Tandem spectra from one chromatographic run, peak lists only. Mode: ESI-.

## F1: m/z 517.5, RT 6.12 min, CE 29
(341.4,5%)
(385.4,66%)
(386.4,22%)
(427.4,100%)
(428.4,33%)
(487.4,4%)
(488.4,3%)
(517.5,5%)

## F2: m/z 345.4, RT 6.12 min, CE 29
(313.3,100%)
(314.2,23%)
(331.3,27%)
(332.2,8%)

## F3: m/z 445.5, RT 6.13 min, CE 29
(190.9,12%)
(295.2,5%)
(313.3,100%)
(314.2,21%)
(331.3,19%)
(332.4,3%)
(415.3,38%)
(416.4,14%)
(427.5,13%)
(428.5,5%)

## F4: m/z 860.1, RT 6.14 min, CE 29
(281.2,6%)
(559.5,22%)
(579.4,6%)
(698.6,100%)
(699.6,26%)
(711.7,9%)
(712.7,13%)
(725.0,13%)
(725.7,71%)
(726.6,11%)
(727.9,28%)
(728.7,24%)
(737.6,6%)
(738.7,5%)
(769.7,29%)
(771.0,16%)
(782.5,6%)
(784.6,97%)
(796.6,8%)
(797.8,6%)
(798.6,9%)
(841.8,5%)

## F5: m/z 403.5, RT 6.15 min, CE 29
(148.8,11%)
(313.4,84%)
(314.5,16%)
(331.3,16%)
(332.4,4%)
(385.3,2%)
(387.3,100%)
(388.3,30%)

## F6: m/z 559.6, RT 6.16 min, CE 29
(427.4,100%)
(428.4,33%)

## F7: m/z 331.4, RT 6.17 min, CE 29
(313.4,100%)
(314.3,20%)
(331.4,25%)

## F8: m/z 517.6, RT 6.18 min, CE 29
(341.4,3%)
(385.3,67%)
(386.4,17%)
(427.4,100%)
(428.5,33%)
(487.4,4%)
(517.6,5%)

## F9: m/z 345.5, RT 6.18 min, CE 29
(313.4,100%)
(314.3,20%)
(331.3,25%)
(332.4,6%)

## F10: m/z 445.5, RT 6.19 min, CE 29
(190.9,11%)
(295.3,5%)
(313.3,100%)
(314.3,21%)
(331.3,17%)
(332.4,5%)
(415.5,38%)
(416.5,13%)
(427.4,12%)
(428.5,5%)

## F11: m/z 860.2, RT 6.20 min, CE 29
(607.4,2%)
(639.0,2%)
(698.7,61%)
(699.6,30%)
(711.9,5%)
(712.7,12%)
(724.9,11%)
(725.5,77%)
(726.9,17%)
(727.8,34%)
(728.8,14%)
(738.0,3%)
(738.9,5%)
(751.7,3%)
(769.6,39%)
(770.8,20%)
(784.5,100%)
(796.7,4%)
(798.9,5%)
(800.0,3%)
(840.2,3%)
(842.2,2%)

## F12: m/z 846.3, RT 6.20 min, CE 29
(559.4,2%)
(698.8,17%)
(699.6,39%)
(713.6,5%)
(725.6,100%)
(726.6,21%)
(755.6,4%)
(769.0,3%)
(769.6,13%)
(770.7,2%)
(784.6,96%)

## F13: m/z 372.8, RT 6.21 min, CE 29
(255.3,2%)
(331.4,6%)
(341.4,100%)
(354.5,3%)
(355.4,9%)
(356.3,3%)
(359.3,28%)
(372.6,9%)

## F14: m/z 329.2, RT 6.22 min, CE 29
(229.1,2%)
(241.2,3%)
(254.2,3%)
(255.3,20%)
(267.1,4%)
(283.7,3%)
(285.2,8%)
(293.3,7%)
(295.6,2%)
(296.3,6%)
(297.3,4%)
(299.4,3%)
(310.4,13%)
(311.2,100%)
(312.3,27%)
(313.1,2%)
(329.4,7%)

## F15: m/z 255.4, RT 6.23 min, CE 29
(236.3,1%)
(237.3,11%)
(238.4,2%)
(255.2,100%)

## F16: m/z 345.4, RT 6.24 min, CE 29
(313.4,100%)
(314.3,20%)
(331.3,26%)
(332.4,8%)

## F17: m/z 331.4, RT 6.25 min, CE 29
(313.2,100%)
(314.3,23%)
(331.2,24%)

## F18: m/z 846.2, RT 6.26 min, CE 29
(698.7,13%)
(699.5,35%)
(725.6,100%)
(726.6,20%)
(769.6,15%)
(784.5,99%)

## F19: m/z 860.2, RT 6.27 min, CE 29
(698.6,15%)
(699.6,21%)
(711.6,2%)
(712.8,5%)
(725.5,80%)
(726.5,13%)
(737.8,5%)
(738.9,3%)
(769.6,7%)
(770.6,3%)
(784.6,100%)
(798.1,3%)
(798.8,3%)

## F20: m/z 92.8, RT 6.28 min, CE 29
(74.0,1%)
(92.7,100%)

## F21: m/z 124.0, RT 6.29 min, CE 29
(59.7,13%)
(61.7,52%)
(79.6,52%)
(90.8,15%)
(91.7,3%)
(93.0,2%)
(94.8,5%)
(96.6,6%)
(104.0,5%)
(104.9,9%)
(123.9,100%)

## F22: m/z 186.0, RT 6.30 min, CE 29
(88.8,7%)
(89.6,7%)
(90.8,16%)
(91.8,20%)
(92.8,17%)
(115.2,8%)
(116.0,9%)
(117.0,12%)
(121.8,14%)
(122.7,16%)
(123.9,36%)
(124.9,14%)
(140.9,22%)
(145.8,12%)
(146.8,55%)
(147.9,47%)
(149.0,13%)
(154.0,8%)
(155.0,12%)
(165.9,32%)
(166.8,100%)
(167.9,46%)

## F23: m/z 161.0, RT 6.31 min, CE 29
(58.7,12%)
(70.8,7%)
(72.8,21%)
(82.8,11%)
(84.9,14%)
(86.9,8%)
(88.8,27%)
(96.8,25%)
(98.9,8%)
(100.8,29%)
(112.8,24%)
(114.8,15%)
(115.7,6%)
(116.7,100%)
(128.9,5%)
(130.2,9%)
(130.9,80%)
(132.3,9%)
(133.0,38%)
(141.1,6%)
(142.8,24%)
(161.0,18%)

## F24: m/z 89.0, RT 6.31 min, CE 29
(87.8,12%)
(88.7,100%)

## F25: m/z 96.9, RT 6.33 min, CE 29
(52.0,1%)
(52.7,3%)
(96.7,100%)

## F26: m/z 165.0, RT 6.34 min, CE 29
(60.8,10%)
(73.8,27%)
(74.7,23%)
(75.9,10%)
(86.6,25%)
(91.8,13%)
(92.9,43%)
(99.8,13%)
(100.9,33%)
(102.0,23%)
(119.9,10%)
(120.9,100%)
(122.0,10%)
(131.9,14%)
(132.9,57%)
(134.0,16%)
(136.0,38%)
(137.0,85%)
(146.8,53%)
(148.0,14%)
(148.9,53%)
(165.0,38%)

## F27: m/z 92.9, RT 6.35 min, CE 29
(61.0,1%)
(92.7,100%)

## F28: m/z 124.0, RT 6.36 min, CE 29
(59.8,5%)
(61.7,100%)
(79.2,9%)
(79.8,65%)
(90.8,4%)
(91.7,4%)
(92.9,7%)
(102.8,2%)
(104.0,12%)
(104.9,18%)
(105.9,5%)
(123.9,83%)

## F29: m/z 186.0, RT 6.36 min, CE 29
(90.9,26%)
(91.8,22%)
(92.9,25%)
(115.9,14%)
(116.9,20%)
(121.1,7%)
(122.0,9%)
(122.9,24%)
(123.9,35%)
(125.1,48%)
(134.9,9%)
(135.9,10%)
(140.9,27%)
(141.9,7%)
(145.9,12%)
(146.9,56%)
(147.8,61%)
(148.9,15%)
(154.9,14%)
(166.1,46%)
(166.9,100%)
(168.0,58%)

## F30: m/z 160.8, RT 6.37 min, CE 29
(58.7,17%)
(70.7,5%)
(72.8,31%)
(80.8,6%)
(82.9,10%)
(84.7,10%)
(86.7,10%)
(88.8,26%)
(96.8,30%)
(98.9,10%)
(100.8,45%)
(102.6,6%)
(112.8,41%)
(114.8,14%)
(115.9,8%)
(116.9,90%)
(128.8,6%)
(129.9,7%)
(130.9,100%)
(132.7,81%)
(142.8,25%)
(161.1,22%)

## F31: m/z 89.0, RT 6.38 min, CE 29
(87.8,11%)
(88.8,100%)

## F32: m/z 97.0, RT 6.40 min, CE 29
(52.8,3%)
(96.7,100%)

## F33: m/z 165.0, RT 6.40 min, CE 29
(60.8,18%)
(73.9,40%)
(74.8,36%)
(83.6,18%)
(92.8,42%)
(99.9,21%)
(100.8,39%)
(101.8,37%)
(102.7,20%)
(117.8,17%)
(118.9,15%)
(119.8,23%)
(120.9,68%)
(121.8,18%)
(132.1,30%)
(132.9,66%)
(134.0,31%)
(135.9,39%)
(136.9,100%)
(146.9,62%)
(149.0,94%)
(165.0,46%)

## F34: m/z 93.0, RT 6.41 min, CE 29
(73.9,1%)
(92.7,100%)

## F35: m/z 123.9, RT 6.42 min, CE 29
(59.8,4%)
(61.0,7%)
(61.8,100%)
(79.6,83%)
(91.8,10%)
(92.8,7%)
(103.9,9%)
(104.9,44%)
(105.8,4%)
(123.8,52%)

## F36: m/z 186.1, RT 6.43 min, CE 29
(89.8,11%)
(90.7,9%)
(91.8,27%)
(92.8,20%)
(93.8,8%)
(115.9,12%)
(116.9,9%)
(121.9,17%)
(123.0,17%)
(124.0,38%)
(125.0,50%)
(134.9,12%)
(141.0,27%)
(141.9,10%)
(146.0,13%)
(146.9,33%)
(147.8,46%)
(149.0,9%)
(155.0,17%)
(166.0,22%)
(166.9,100%)
(167.9,31%)

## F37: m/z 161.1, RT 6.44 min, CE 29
(58.6,16%)
(70.7,5%)
(72.7,31%)
(82.8,10%)
(84.9,15%)
(86.8,5%)
(88.8,35%)
(96.9,37%)
(98.9,11%)
(100.8,51%)
(102.8,7%)
(112.7,34%)
(114.8,11%)
(116.8,100%)
(117.8,9%)
(120.7,5%)
(129.9,5%)
(130.9,100%)
(132.8,66%)
(142.2,4%)
(142.9,22%)
(161.0,17%)

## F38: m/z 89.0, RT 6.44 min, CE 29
(75.0,1%)
(75.9,1%)
(88.7,100%)

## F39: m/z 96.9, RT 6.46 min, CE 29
(52.7,3%)
(96.6,100%)

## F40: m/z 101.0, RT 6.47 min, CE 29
(72.7,1%)
(81.9,1%)
(82.9,1%)
(100.8,100%)

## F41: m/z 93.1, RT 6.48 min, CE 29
(91.8,10%)
(92.7,100%)

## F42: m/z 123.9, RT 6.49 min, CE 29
(59.7,4%)
(61.6,100%)
(78.9,10%)
(79.7,60%)
(91.9,5%)
(92.9,3%)
(103.8,9%)
(104.8,37%)
(105.9,8%)
(123.9,36%)

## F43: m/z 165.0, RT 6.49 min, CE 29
(60.8,11%)
(73.8,34%)
(74.9,23%)
(86.8,16%)
(92.8,38%)
(100.2,10%)
(101.1,29%)
(101.9,51%)
(102.7,13%)
(118.0,12%)
(120.2,29%)
(120.9,59%)
(131.9,27%)
(132.9,53%)
(134.0,15%)
(135.9,33%)
(136.9,89%)
(145.8,17%)
(146.8,62%)
(148.9,100%)
(149.9,17%)
(165.0,41%)

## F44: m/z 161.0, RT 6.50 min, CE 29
(58.6,17%)
(70.8,7%)
(72.8,31%)
(82.7,14%)
(84.8,15%)
(86.8,10%)
(88.8,37%)
(96.9,25%)
(98.9,9%)
(100.8,76%)
(102.7,13%)
(112.8,23%)
(114.6,23%)
(116.8,96%)
(117.7,6%)
(128.9,9%)
(130.1,11%)
(130.8,100%)
(132.1,16%)
(132.9,61%)
(142.8,31%)
(160.9,46%)

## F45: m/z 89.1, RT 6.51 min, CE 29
(88.0,10%)
(88.8,100%)

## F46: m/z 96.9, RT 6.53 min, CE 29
(52.8,3%)
(96.9,100%)

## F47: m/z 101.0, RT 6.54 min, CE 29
(72.8,1%)
(100.7,100%)

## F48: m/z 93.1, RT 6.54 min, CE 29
(72.1,1%)
(92.7,100%)

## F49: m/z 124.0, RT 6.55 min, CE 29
(59.7,3%)
(61.6,100%)
(78.6,4%)
(79.6,64%)
(91.8,6%)
(92.9,3%)
(103.8,9%)
(104.9,24%)
(105.8,5%)
(123.8,30%)

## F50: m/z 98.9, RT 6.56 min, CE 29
(54.7,4%)
(98.8,100%)

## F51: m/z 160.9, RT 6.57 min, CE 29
(58.7,9%)
(70.8,9%)
(72.8,28%)
(82.8,6%)
(84.8,8%)
(86.9,6%)
(88.8,29%)
(96.9,24%)
(98.6,9%)
(100.6,69%)
(102.8,8%)
(112.8,19%)
(114.9,10%)
(116.0,8%)
(116.9,70%)
(127.9,5%)
(128.9,7%)
(129.9,7%)
(131.0,100%)
(132.9,57%)
(142.8,28%)
(160.9,18%)

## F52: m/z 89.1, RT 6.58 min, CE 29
(70.9,1%)
(88.8,100%)

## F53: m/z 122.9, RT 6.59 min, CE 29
(59.0,4%)
(77.8,4%)
(91.1,1%)
(103.9,9%)
(104.9,8%)
(122.9,100%)

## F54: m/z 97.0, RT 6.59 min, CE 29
(52.7,3%)
(96.8,100%)

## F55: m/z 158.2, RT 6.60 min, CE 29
(112.8,2%)
(128.9,1%)
(138.9,2%)
(158.0,100%)

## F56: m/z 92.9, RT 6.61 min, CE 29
(60.9,1%)
(92.7,100%)

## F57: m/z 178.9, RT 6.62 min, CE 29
(86.9,6%)
(88.8,19%)
(100.8,3%)
(112.8,2%)
(116.8,2%)
(118.0,2%)
(118.8,15%)
(124.8,3%)
(127.8,3%)
(130.9,2%)
(134.7,100%)
(136.0,2%)
(140.8,3%)
(142.8,24%)
(149.0,6%)
(158.8,3%)
(159.9,5%)
(160.9,72%)
(161.9,3%)
(164.9,2%)
(167.0,2%)
(179.3,6%)

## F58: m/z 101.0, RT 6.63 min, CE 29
(72.7,1%)
(81.9,1%)
(82.9,1%)
(100.8,100%)

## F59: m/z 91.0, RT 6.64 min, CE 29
(88.8,1%)
(90.8,100%)

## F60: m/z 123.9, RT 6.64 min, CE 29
(59.8,5%)
(61.7,100%)
(79.1,19%)
(79.8,59%)
(90.7,2%)
(91.7,4%)
(104.0,5%)
(104.9,18%)
(105.9,6%)
(123.9,31%)

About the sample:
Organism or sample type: Nicotiana tabacum
Preparation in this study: Lyophilized leaf (6 mg) extracted in methanol with recovery standards on a MicroLab STAR system; split for LC and GC. LC-MS on Thermo LTQ in positive and negative ion modes.
Material: leaf
Method: LC-MS negative ion mode, Thermo LTQ
Strain: White Burley
Project: M-CMV infected Nicotiana tabacum
Repository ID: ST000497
